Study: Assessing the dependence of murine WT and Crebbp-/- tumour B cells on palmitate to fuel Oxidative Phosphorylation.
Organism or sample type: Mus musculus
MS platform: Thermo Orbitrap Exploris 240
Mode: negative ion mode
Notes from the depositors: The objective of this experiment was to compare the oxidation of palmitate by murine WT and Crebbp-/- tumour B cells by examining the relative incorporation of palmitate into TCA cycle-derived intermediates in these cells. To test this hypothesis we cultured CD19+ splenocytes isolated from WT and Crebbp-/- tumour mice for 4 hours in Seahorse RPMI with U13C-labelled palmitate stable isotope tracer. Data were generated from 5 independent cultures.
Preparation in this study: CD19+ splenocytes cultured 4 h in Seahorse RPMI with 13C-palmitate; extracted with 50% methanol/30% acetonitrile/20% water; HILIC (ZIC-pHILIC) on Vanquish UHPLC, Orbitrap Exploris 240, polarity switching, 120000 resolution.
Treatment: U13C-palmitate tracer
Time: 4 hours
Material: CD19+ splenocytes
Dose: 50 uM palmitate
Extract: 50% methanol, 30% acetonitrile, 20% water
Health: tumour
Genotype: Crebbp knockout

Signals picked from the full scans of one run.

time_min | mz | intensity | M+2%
9.22 | 586.854 | 1.6e6 | -
9.23 | 96.970 | 6.9e7 | 1
9.23 | 194.946 | 3.8e7 | 2
9.23 | 176.936 | 2.3e7 | 2
9.23 | 292.923 | 1.7e7 | 3
9.23 | 488.877 | 2.5e6 | -
9.23 | 414.846 | 1.6e6 | 4
9.23 | 158.925 | 8.5e5 | -
9.25 | 684.831 | 9.1e5 | -
9.27 | 196.895 | 3.2e6 | -
9.30 | 96.970 | 4.6e7 | -
9.30 | 512.823 | 4.0e6 | -
9.30 | 610.800 | 2.2e6 | -
9.30 | 80.965 | 1.6e6 | -
9.31 | 163.062 | 1.3e6 | -
9.34 | 96.970 | 3.9e7 | -
9.34 | 136.024 | 1.0e6 | -
9.37 | 133.014 | 7.7e6 | -
9.39 | 135.021 | 2.8e6 | -
9.39 | 134.018 | 1.9e6 | -
9.39 | 115.004 | 1.0e6 | -
9.39 | 445.053 | 8.6e5 | 7
9.40 | 96.970 | 2.7e7 | -
9.40 | 81.046 | 9.4e5 | -
9.42 | 133.014 | 7.4e6 | -
9.44 | 163.062 | 1.3e6 | -
9.45 | 412.882 | 1.4e6 | -
9.48 | 78.959 | 3.3e6 | -
9.48 | 94.981 | 1.6e6 | -
9.50 | 196.895 | 5.8e6 | -
9.51 | 314.905 | 1.0e6 | -
9.53 | 135.030 | 7.7e5 | -
9.53 | 207.015 | 7.5e5 | -
9.54 | 78.959 | 2.7e6 | -
9.56 | 334.880 | 1.1e6 | -
9.61 | 565.048 | 4.5e6 | 20
9.71 | 80.965 | 1.4e6 | -
9.73 | 163.062 | 1.3e6 | -
9.79 | 163.062 | 1.3e6 | -
9.82 | 402.995 | 1.7e6 | -
9.82 | 308.057 | 8.5e5 | -
9.82 | 170.997 | 7.7e5 | -
9.92 | 96.970 | 7.2e6 | -
9.96 | 254.913 | 1.5e6 | -
10.02 | 96.970 | 6.2e6 | -
10.02 | 96.960 | 2.5e6 | -
10.02 | 505.988 | 2.2e6 | 3
10.04 | 166.054 | 2.0e6 | -
10.05 | 96.960 | 2.8e6 | -
10.10 | 194.928 | 9.3e5 | -
10.13 | 96.960 | 3.7e6 | -
10.24 | 166.054 | 2.0e6 | -
10.26 | 116.929 | 8.0e5 | -
10.27 | 96.970 | 4.6e6 | -
10.30 | 196.895 | 2.3e6 | -
10.30 | 194.906 | 1.6e6 | -
10.35 | 96.960 | 5.4e6 | -
10.35 | 194.937 | 1.2e6 | -
10.37 | 174.937 | 9.8e5 | -
10.38 | 96.960 | 6.2e6 | -
10.38 | 194.928 | 3.4e6 | -
10.41 | 175.016 | 7.4e5 | -
10.44 | 196.895 | 1.6e6 | -
10.46 | 173.009 | 1.2e6 | -
10.46 | 116.929 | 8.2e5 | -
10.49 | 166.054 | 2.0e6 | -
10.54 | 96.970 | 3.8e6 | -
10.60 | 170.997 | 7.6e5 | -
10.65 | 116.929 | 2.0e6 | -
10.68 | 170.997 | 7.4e5 | -
10.74 | 194.906 | 4.7e6 | -
10.74 | 272.883 | 1.1e6 | -
10.74 | 195.906 | 7.6e5 | -
10.79 | 96.970 | 3.1e6 | -
10.82 | 170.997 | 7.9e5 | -
10.90 | 166.054 | 2.1e6 | -
10.93 | 170.997 | 8.0e5 | -
10.95 | 80.965 | 1.2e6 | -
10.98 | 96.970 | 2.8e6 | -
11.01 | 170.997 | 7.6e5 | -
11.03 | 80.965 | 1.2e6 | -
11.11 | 166.054 | 2.2e6 | -
11.17 | 96.970 | 2.5e6 | -
11.17 | 166.054 | 2.2e6 | -
11.17 | 191.020 | 1.1e6 | -
11.21 | 163.062 | 1.1e6 | -
11.22 | 194.906 | 5.7e6 | -
11.22 | 272.883 | 1.1e6 | -
11.22 | 195.906 | 9.5e5 | -
11.36 | 166.054 | 2.2e6 | -
11.40 | 194.906 | 3.9e6 | -
11.41 | 163.062 | 1.1e6 | -
11.51 | 166.054 | 2.3e6 | -
11.51 | 94.981 | 1.7e6 | -
11.61 | 80.965 | 1.2e6 | -
11.62 | 94.981 | 1.7e6 | -
11.65 | 166.054 | 2.3e6 | -
11.67 | 163.062 | 1.0e6 | -
11.70 | 94.981 | 1.8e6 | -
11.73 | 96.970 | 1.8e6 | -
11.80 | 166.054 | 2.3e6 | -
11.83 | 194.906 | 4.7e6 | -
11.83 | 116.929 | 2.3e6 | -
11.83 | 272.883 | 7.7e5 | -
11.83 | 195.906 | 7.6e5 | -
11.86 | 163.062 | 1.1e6 | -
11.89 | 191.020 | 9.9e5 | -
11.91 | 166.054 | 2.4e6 | -
11.93 | 96.970 | 1.7e6 | -
11.99 | 94.981 | 1.8e6 | -
11.99 | 96.970 | 1.6e6 | -
12.02 | 116.929 | 1.4e6 | -
12.09 | 194.906 | 5.6e6 | -
12.09 | 116.929 | 3.2e6 | -
12.09 | 195.906 | 9.4e5 | -
12.09 | 272.883 | 8.1e5 | -
12.15 | 96.970 | 1.6e6 | -
12.30 | 116.929 | 1.8e6 | -
12.34 | 96.970 | 1.4e6 | -
12.34 | 191.020 | 8.2e5 | -
12.38 | 194.906 | 5.5e6 | -
12.38 | 116.929 | 4.6e6 | -
12.38 | 195.906 | 9.0e5 | -
12.41 | 96.970 | 1.3e6 | -
12.55 | 163.062 | 1.1e6 | -
12.57 | 173.104 | 2.7e6 | -
12.57 | 94.981 | 2.1e6 | -
12.63 | 194.906 | 3.3e6 | -
12.66 | 94.981 | 1.9e6 | -
12.79 | 80.965 | 1.1e6 | -
12.92 | 166.054 | 2.4e6 | -
12.97 | 94.981 | 1.9e6 | -
12.99 | 166.054 | 2.4e6 | -
13.00 | 194.906 | 2.1e6 | -
13.02 | 80.965 | 1.1e6 | -
13.13 | 94.981 | 1.9e6 | -
13.15 | 166.054 | 2.4e6 | -
13.18 | 194.906 | 5.1e6 | -
13.18 | 195.906 | 8.3e5 | -
13.20 | 80.965 | 1.1e6 | -
13.23 | 96.970 | 1.1e6 | -
13.28 | 166.054 | 2.3e6 | -
13.37 | 194.906 | 1.9e6 | -
13.37 | 80.965 | 1.1e6 | -
13.39 | 96.970 | 1.0e6 | -
13.41 | 166.054 | 2.4e6 | -
13.41 | 94.981 | 1.9e6 | -
13.45 | 94.981 | 1.9e6 | -
13.49 | 166.054 | 2.3e6 | -
13.49 | 96.970 | 9.7e5 | -
13.58 | 166.054 | 2.4e6 | -
13.65 | 80.965 | 1.1e6 | -
13.74 | 166.054 | 2.4e6 | -
13.86 | 80.965 | 1.1e6 | -
13.86 | 163.062 | 9.9e5 | -
13.94 | 166.054 | 2.3e6 | -
13.94 | 94.981 | 1.9e6 | -
13.99 | 96.970 | 8.1e5 | -
14.02 | 194.906 | 1.9e6 | -
14.02 | 80.965 | 1.1e6 | -
14.03 | 163.062 | 1.0e6 | -
14.05 | 94.981 | 1.8e6 | -
14.11 | 166.054 | 2.3e6 | -
14.15 | 116.929 | 1.3e6 | -
14.18 | 94.981 | 1.9e6 | -
14.23 | 80.965 | 1.1e6 | -
14.27 | 96.970 | 7.5e5 | -
14.29 | 166.054 | 2.3e6 | -
14.56 | 194.906 | 1.6e6 | -
14.71 | 94.981 | 1.7e6 | -
14.72 | 166.054 | 2.0e6 | -
14.79 | 94.981 | 1.8e6 | -
14.95 | 162.960 | 1.6e6 | -
14.98 | 100.986 | 3.6e6 | -
14.98 | 122.968 | 2.0e6 | -
14.99 | 166.957 | 1.2e6 | -
14.99 | 144.975 | 1.1e6 | -
15.01 | 80.012 | 9.4e5 | -
15.04 | 122.968 | 8.8e6 | -
15.05 | 166.957 | 5.0e6 | -
15.07 | 228.932 | 3.2e7 | -
15.07 | 188.939 | 1.3e7 | -
15.09 | 162.960 | 3.3e7 | -
15.09 | 202.953 | 1.1e6 | -
15.13 | 230.936 | 9.4e5 | -
15.15 | 754.082 | 7.9e5 | -
15.18 | 228.932 | 9.1e7 | 1
15.18 | 80.012 | 3.5e6 | -
15.18 | 368.384 | 1.8e6 | -
15.18 | 791.738 | 9.7e5 | -
15.18 | 652.789 | 8.8e5 | -
15.18 | 601.806 | 8.7e5 | -
15.19 | 347.886 | 2.2e7 | -
15.19 | 312.914 | 1.5e7 | 3
15.19 | 506.832 | 1.4e7 | 3
15.19 | 202.079 | 5.4e6 | -
15.19 | 718.761 | 4.3e6 | 2
15.19 | 665.779 | 3.5e6 | -
15.19 | 484.850 | 3.2e6 | 4
15.19 | 314.900 | 3.0e6 | -
15.19 | 453.850 | 1.6e6 | -
15.19 | 80.965 | 1.3e6 | -
15.19 | 590.815 | 9.9e5 | -
15.19 | 295.405 | 8.2e5 | -
15.21 | 162.960 | 6.6e7 | -
15.21 | 400.868 | 6.3e7 | 2
15.21 | 334.896 | 5.8e7 | 2
15.21 | 294.904 | 4.6e7 | 2
15.21 | 122.968 | 3.3e7 | -
15.21 | 188.939 | 3.2e7 | -
15.21 | 268.924 | 2.2e7 | 2
15.21 | 440.860 | 2.1e7 | 3
15.21 | 367.882 | 2.0e7 | -
15.21 | 612.796 | 1.4e7 | 3
15.21 | 166.957 | 1.3e7 | 2
15.21 | 184.968 | 1.3e7 | 2
15.21 | 140.978 | 1.3e7 | -
15.21 | 206.950 | 1.0e7 | 2
15.21 | 824.725 | 8.4e6 | 6
15.21 | 546.825 | 6.9e6 | -
15.21 | 144.975 | 5.1e6 | -
15.21 | 559.814 | 4.1e6 | -
15.21 | 632.793 | 2.6e6 | -
15.21 | 202.953 | 2.6e6 | -
15.21 | 685.774 | 2.2e6 | -
15.21 | 348.387 | 2.1e6 | -
15.21 | 579.811 | 2.0e6 | -
15.21 | 272.922 | 2.0e6 | -
15.21 | 401.369 | 1.7e6 | -
15.21 | 771.743 | 1.5e6 | -
15.21 | 378.886 | 1.3e6 | -
15.21 | 145.984 | 1.2e6 | -
15.21 | 802.742 | 1.1e6 | -
15.21 | 526.829 | 1.0e6 | -
15.21 | 176.976 | 9.8e5 | -
15.21 | 480.853 | 8.7e5 | -
15.22 | 96.988 | 1.6e6 | -
15.22 | 738.756 | 1.6e6 | -
15.22 | 94.981 | 1.5e6 | -
15.22 | 654.788 | 1.3e6 | -
15.22 | 683.440 | 8.6e5 | -
15.22 | 204.971 | 8.6e5 | -
15.24 | 100.986 | 2.1e7 | -
15.24 | 203.082 | 8.3e5 | -
15.24 | 789.404 | 7.9e5 | -
15.27 | 100.986 | 1.8e7 | -
15.32 | 122.968 | 2.6e7 | -
15.33 | 163.062 | 1.2e6 | -
15.41 | 100.986 | 5.8e6 | -
15.41 | 204.913 | 1.1e6 | -
15.42 | 408.855 | 8.1e5 | -
15.44 | 416.842 | 1.4e6 | 4
15.46 | 310.878 | 1.1e6 | 7
15.46 | 350.870 | 1.0e6 | -
15.47 | 116.960 | 2.2e6 | -
15.47 | 244.906 | 1.6e6 | 6
15.49 | 432.816 | 9.2e5 | 10
15.50 | 204.913 | 1.9e6 | 7
15.50 | 326.852 | 9.6e5 | -
15.50 | 178.934 | 9.0e5 | -
15.52 | 95.986 | 2.6e6 | -
15.52 | 220.887 | 2.6e6 | -
15.53 | 138.942 | 1.5e6 | -
15.53 | 182.931 | 1.0e6 | -
15.55 | 116.960 | 5.6e6 | -
15.55 | 260.880 | 1.3e6 | 15
15.56 | 220.887 | 3.2e6 | 15
15.56 | 342.825 | 9.2e5 | 19
15.58 | 95.986 | 3.6e6 | 8
15.59 | 72.970 | 2.0e6 | -
15.59 | 198.905 | 1.1e6 | 16
15.61 | 160.949 | 3.0e6 | 8
15.61 | 236.861 | 2.6e6 | 22
15.61 | 139.976 | 1.9e6 | -
15.61 | 276.854 | 1.3e6 | 22
15.61 | 154.915 | 9.4e5 | -
15.61 | 358.799 | 7.9e5 | 29
15.69 | 116.960 | 5.6e6 | -
15.72 | 163.062 | 1.0e6 | -
15.73 | 166.054 | 1.3e6 | -
15.80 | 94.981 | 1.6e6 | -
15.82 | 166.054 | 1.6e6 | -
15.83 | 80.965 | 1.0e6 | -
15.88 | 166.054 | 1.7e6 | -
15.93 | 116.929 | 1.8e6 | -
15.93 | 194.906 | 7.5e5 | -
15.96 | 80.965 | 1.0e6 | -
16.00 | 94.981 | 1.7e6 | -
16.09 | 94.981 | 1.7e6 | -
16.12 | 166.054 | 2.0e6 | -
16.21 | 194.906 | 1.3e6 | -
16.21 | 116.929 | 7.9e5 | -
16.22 | 94.981 | 1.5e6 | -
16.37 | 166.054 | 2.1e6 | -
16.47 | 80.965 | 9.8e5 | -
16.58 | 94.981 | 1.6e6 | -
16.60 | 163.062 | 9.1e5 | -
16.63 | 116.929 | 1.0e6 | -
16.68 | 163.062 | 8.9e5 | -
16.70 | 94.981 | 1.5e6 | -
16.73 | 80.965 | 9.8e5 | -
16.78 | 94.981 | 1.6e6 | -
16.89 | 80.965 | 9.6e5 | -
16.99 | 80.965 | 1.0e6 | -
16.99 | 194.906 | 7.6e5 | -
17.01 | 94.981 | 1.5e6 | -
17.05 | 94.981 | 1.6e6 | -
17.10 | 194.906 | 9.7e5 | -
17.10 | 163.062 | 9.2e5 | -
17.14 | 94.981 | 1.6e6 | -
17.20 | 166.054 | 2.3e6 | -
17.41 | 80.965 | 1.0e6 | -
17.49 | 80.965 | 9.7e5 | -
17.53 | 163.062 | 9.0e5 | -
17.62 | 80.965 | 1.0e6 | -
17.69 | 94.981 | 1.4e6 | -
17.76 | 166.054 | 2.4e6 | -
17.82 | 166.054 | 2.5e6 | -
17.94 | 194.906 | 7.9e5 | -
18.02 | 166.054 | 2.4e6 | -
18.07 | 94.981 | 1.4e6 | -
18.20 | 94.981 | 1.3e6 | -
18.21 | 163.062 | 8.6e5 | -
18.25 | 80.965 | 1.0e6 | -
18.39 | 94.981 | 1.3e6 | -
18.54 | 166.054 | 2.4e6 | -
18.57 | 94.981 | 1.3e6 | -
18.66 | 166.054 | 2.3e6 | -
18.72 | 80.965 | 1.1e6 | -
18.77 | 94.981 | 1.2e6 | -
18.80 | 163.062 | 8.0e5 | -
18.93 | 94.981 | 1.3e6 | -
18.95 | 163.062 | 7.9e5 | -
19.03 | 94.981 | 1.6e6 | -
19.11 | 94.981 | 2.0e6 | -
19.16 | 80.965 | 1.2e6 | -
19.19 | 94.981 | 2.0e6 | -
19.26 | 94.981 | 2.0e6 | -
19.27 | 135.093 | 1.9e6 | -
19.27 | 186.104 | 9.5e5 | -
19.29 | 80.965 | 1.3e6 | -
19.30 | 172.958 | 8.0e5 | -
19.35 | 81.046 | 1.4e6 | -
19.35 | 163.062 | 1.1e6 | -
19.41 | 80.965 | 1.3e6 | -
19.44 | 94.981 | 1.9e6 | -
19.46 | 81.046 | 1.9e6 | -
19.51 | 81.046 | 1.8e6 | -
19.51 | 163.062 | 1.2e6 | -
19.59 | 163.062 | 1.3e6 | -
19.65 | 94.981 | 1.7e6 | -
19.71 | 81.046 | 1.8e6 | -
19.71 | 135.093 | 1.6e6 | -
19.71 | 163.062 | 1.3e6 | -
19.71 | 157.123 | 7.7e5 | -
19.82 | 135.093 | 1.9e6 | -
19.82 | 80.965 | 1.2e6 | -
19.89 | 94.981 | 1.7e6 | -
19.93 | 81.046 | 2.2e6 | -
19.93 | 135.093 | 2.0e6 | -
19.95 | 163.062 | 1.4e6 | -
19.95 | 80.965 | 1.2e6 | -
19.95 | 157.123 | 9.7e5 | -
20.06 | 81.046 | 2.4e6 | -
20.11 | 135.093 | 2.2e6 | -
20.14 | 80.965 | 1.2e6 | -
20.15 | 135.093 | 2.2e6 | -
20.17 | 94.981 | 1.7e6 | -
20.22 | 135.093 | 2.3e6 | -
20.23 | 163.062 | 1.4e6 | -
20.25 | 157.123 | 1.1e6 | -
20.30 | 81.046 | 2.5e6 | -
20.33 | 80.965 | 1.2e6 | -
20.36 | 81.046 | 2.6e6 | -
20.39 | 186.104 | 9.9e5 | -
20.41 | 163.062 | 1.4e6 | -
20.47 | 80.965 | 1.2e6 | -
20.47 | 157.123 | 1.1e6 | -
20.50 | 149.108 | 8.5e5 | -
20.52 | 135.093 | 2.4e6 | -
20.56 | 157.123 | 1.1e6 | -
20.62 | 81.046 | 2.6e6 | -
20.64 | 163.062 | 1.4e6 | -
20.66 | 135.093 | 2.3e6 | -
20.73 | 166.054 | 5.2e6 | -
20.78 | 80.965 | 1.3e6 | -
20.81 | 81.046 | 2.6e6 | -
20.83 | 186.104 | 9.8e5 | -
20.84 | 149.108 | 8.0e5 | -
20.86 | 166.054 | 5.2e6 | -
20.86 | 94.981 | 1.6e6 | -
20.89 | 81.046 | 2.6e6 | -
20.94 | 157.123 | 1.1e6 | -
20.97 | 80.965 | 1.3e6 | -
21.00 | 163.062 | 1.4e6 | -
21.06 | 94.981 | 1.5e6 | -
21.06 | 80.965 | 1.3e6 | -
21.11 | 157.123 | 1.1e6 | -
21.16 | 163.062 | 1.5e6 | -
21.23 | 81.046 | 2.4e6 | -
